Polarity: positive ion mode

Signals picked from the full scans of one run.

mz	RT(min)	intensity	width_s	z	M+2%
408.776	17.83	7.0e1	3	-	-
312.880	17.83	7.0e1	3	-	-
157.997	17.83	2.4e1	6	-	-
169.972	17.83	9.0e1	9	-	-
165.978	17.83	6.7e1	6	-	-
201.967	17.83	4.1e1	3	-	-
124.955	17.83	3.9e1	7	-	-
163.985	17.83	2.9e1	8	-	-
420.775	17.84	5.5e1	4	-	-
520.711	17.84	3.6e1	5	-	-
178.987	17.84	3.1e1	5	-	-
274.856	17.85	8.0e1	6	-	-
259.878	17.85	6.0e1	8	-	-
163.990	17.85	2.8e1	3	-	-
358.805	17.86	4.9e1	6	-	-
387.783	17.86	2.5e1	5	-	-
377.784	17.86	1.9e1	4	-	-
298.883	17.86	1.8e1	3	-	-
254.903	17.87	6.0e1	4	-	-
239.877	17.87	6.0e1	5	-	-
153.000	17.87	1.7e1	4	-	-
592.638	17.88	1.9e1	4	-	-
213.885	17.88	8.0e1	6	-	-
239.883	17.88	6.4e1	5	-	-
133.926	17.88	5.7e1	3	-	-
240.881	17.88	1.9e1	3	-	-
282.900	17.89	8.7e1	6	-	-
156.962	17.89	5.5e1	7	-	-
293.847	17.89	5.0e1	4	-	-
139.923	17.89	2.3e1	3	-	-
350.780	17.89	1.7e1	5	-	-
145.924	17.90	5.9e1	6	-	-
129.953	17.90	2.5e1	4	-	-
112.955	17.91	6.8e1	18	-	-
425.760	17.91	4.0e1	4	-	-
109.017	17.91	2.2e1	13	-	-
246.854	17.92	6.8e1	4	-	-
117.931	17.92	4.4e1	13	-	-
263.861	17.92	3.4e1	6	-	-
160.960	17.92	1.8e1	7	-	-
287.880	17.93	7.0e1	5	-	-
127.453	17.93	2.2e1	5	-	-
147.964	17.94	8.1e1	16	-	-
171.990	17.94	6.8e1	5	-	-
110.515	17.94	5.3e1	15	-	-
405.784	17.94	2.4e1	4	-	-
176.966	17.94	2.0e1	4	-	-
171.986	17.95	7.4e1	12	-	-
126.957	17.95	2.3e1	4	-	-
385.813	17.96	8.2e1	6	-	-
114.965	17.96	7.1e1	9	-	-
350.858	17.96	3.0e1	7	-	-
136.456	17.96	2.2e1	10	-	-
249.380	17.96	2.2e1	4	-	-
414.740	17.97	5.8e1	4	-	-
338.835	17.97	5.5e1	4	-	-
173.946	17.97	2.0e1	3	-	-
185.955	17.98	6.7e1	7	-	-
115.962	17.98	4.3e1	8	-	-
133.968	17.98	3.2e1	7	-	-
455.749	17.98	3.0e1	7	-	-
125.465	17.98	2.8e1	12	-	-
338.830	17.99	6.5e1	7	-	-
144.981	17.99	4.9e1	6	-	-
153.942	17.99	2.6e1	5	-	-
191.925	17.99	2.1e1	5	-	-
652.611	17.99	1.9e1	6	-	-
165.443	18.00	6.6e1	14	-	-
305.861	18.00	6.1e1	8	-	-
410.756	18.00	3.1e1	9	-	-
172.949	18.00	2.6e1	5	-	-
351.859	18.00	2.2e1	3	-	-
138.990	18.00	2.1e1	4	-	-
144.979	18.01	4.9e1	10	-	-
241.383	18.01	2.4e1	7	-	-
145.927	18.02	4.3e1	10	-	-
223.904	18.02	4.1e1	4	-	-
415.747	18.02	2.9e1	4	-	-
146.976	18.03	3.3e1	6	-	-
414.733	18.04	6.2e1	18	-	-
490.711	18.04	2.5e1	4	-	-
276.885	18.05	2.5e1	4	-	-
309.839	18.05	2.3e1	4	-	-
134.470	18.05	2.1e1	6	-	-
293.834	18.05	7.1e1	3	-	-
386.816	18.05	3.6e1	6	1	-
131.963	18.05	2.9e1	5	-	-
607.637	18.05	2.4e1	9	-	-
185.911	18.05	2.0e1	7	2	-
174.448	18.06	1.8e1	12	-	-
142.959	18.08	8.0e1	16	-	-
338.834	18.08	5.1e1	20	-	-
336.839	18.08	2.6e1	4	-	-
152.991	18.08	1.8e1	8	-	-
293.841	18.09	6.3e1	3	-	-
115.965	18.09	5.2e1	7	-	-
310.838	18.09	5.1e1	7	-	-
385.812	18.09	4.4e1	6	-	-
210.913	18.09	2.7e1	5	-	-
285.878	18.09	2.0e1	5	-	-
139.960	18.10	6.8e1	19	-	-
100.504	18.10	2.0e1	6	-	-
156.962	18.10	2.9e1	5	-	-
114.964	18.11	7.6e1	16	-	-
503.746	18.11	2.0e1	3	-	-
147.961	18.12	3.0e1	5	-	-
125.964	18.13	1.9e1	11	-	-
159.963	18.14	6.2e1	17	-	-
140.956	18.14	2.1e1	5	-	-
144.931	18.14	2.0e1	15	-	-
363.787	18.15	3.0e1	6	-	-
336.860	18.16	2.0e1	5	-	-
112.952	18.16	3.9e1	7	-	-
256.882	18.16	2.4e1	12	-	-
126.965	18.17	2.7e1	5	-	-
140.952	18.18	1.8e1	6	-	-
241.877	18.19	2.5e1	8	-	-
415.730	18.21	1.8e1	5	-	-
186.954	18.21	6.3e1	7	-	-
143.954	18.21	3.6e1	11	-	-
115.968	18.21	3.5e1	3	-	-
259.879	18.22	2.4e1	3	-	-
145.930	18.25	4.9e1	3	-	-
310.835	18.25	3.1e1	4	-	-
263.861	18.27	3.9e1	10	-	-
414.735	18.27	2.7e1	4	-	-
275.879	18.27	2.0e1	3	-	-
117.935	18.27	2.8e1	3	-	-
195.910	18.27	1.8e1	6	-	-
186.952	18.29	5.2e1	18	-	-
115.965	18.32	2.6e1	7	-	-
143.956	18.33	3.6e1	4	-	-
117.931	18.33	3.5e1	5	-	-
246.854	18.35	4.1e1	3	-	-
135.941	18.38	1.9e1	7	-	-
145.927	18.42	4.4e1	9	-	-
135.938	18.43	2.4e1	3	-	-
143.954	18.46	3.2e1	4	-	-
117.932	18.47	4.4e1	8	-	-
146.932	18.48	2.0e1	3	-	-
139.959	18.49	3.6e1	2	-	-
263.859	18.49	2.3e1	5	-	-
159.966	18.50	4.0e1	7	-	-
118.938	18.53	5.5e1	6	-	-
139.961	18.56	2.9e1	4	-	-
128.947	18.59	6.0e1	9	-	-
186.951	18.62	3.7e1	5	-	-
100.933	18.62	2.1e1	6	-	-
159.962	18.64	2.6e1	7	-	-
263.860	18.64	2.2e1	7	-	-
146.932	18.65	2.2e1	10	-	-
145.924	18.66	2.9e1	6	-	-
186.955	18.68	3.6e1	9	-	-
107.946	18.68	1.8e1	7	-	-
128.949	18.71	4.6e1	6	-	-
117.932	18.73	3.8e1	6	-	-
142.955	18.77	2.7e1	12	-	-
100.931	18.77	2.2e1	26	-	-
128.948	18.78	4.5e1	13	-	-
143.953	18.79	3.5e1	16	-	-
193.915	18.80	2.0e1	9	-	-
145.925	18.83	4.7e1	10	-	-
130.965	18.84	4.1e1	10	-	-
117.931	18.84	4.0e1	5	-	-
143.950	18.86	3.0e1	6	-	-
258.873	18.86	2.9e1	6	-	-
139.957	18.90	2.2e1	2	-	-
145.929	18.93	5.2e1	7	-	-
186.954	18.93	2.7e1	6	-	-
117.933	18.96	4.5e1	14	-	-
135.943	18.96	2.9e1	12	-	-
139.960	18.97	2.1e1	5	-	-
258.879	18.97	2.0e1	4	-	-
159.961	18.98	1.9e1	3	-	-
146.930	19.00	1.9e1	2	-	-
107.948	19.00	1.8e1	22	-	-
100.931	19.00	1.7e1	7	-	-
146.932	19.05	2.1e1	8	-	-
143.955	19.07	3.1e1	11	-	-
145.927	19.09	4.7e1	18	-	-
139.962	19.12	1.8e1	10	-	-
135.943	19.14	3.3e1	4	-	-
142.958	19.16	2.1e1	15	-	-
163.935	19.16	1.9e1	10	-	-
100.931	19.16	1.8e1	6	-	-
146.936	19.18	2.5e1	3	-	-
130.961	19.23	3.4e1	4	-	-
128.947	19.24	3.8e1	14	-	-
135.940	19.26	3.4e1	11	-	-
107.946	19.27	2.2e1	3	-	-
117.935	19.30	3.9e1	7	-	-
107.953	19.31	2.0e1	4	-	-
146.934	19.33	1.9e1	5	-	-
130.960	19.34	2.8e1	4	-	-
143.954	19.36	3.2e1	16	-	-
163.937	19.41	2.0e1	10	-	-
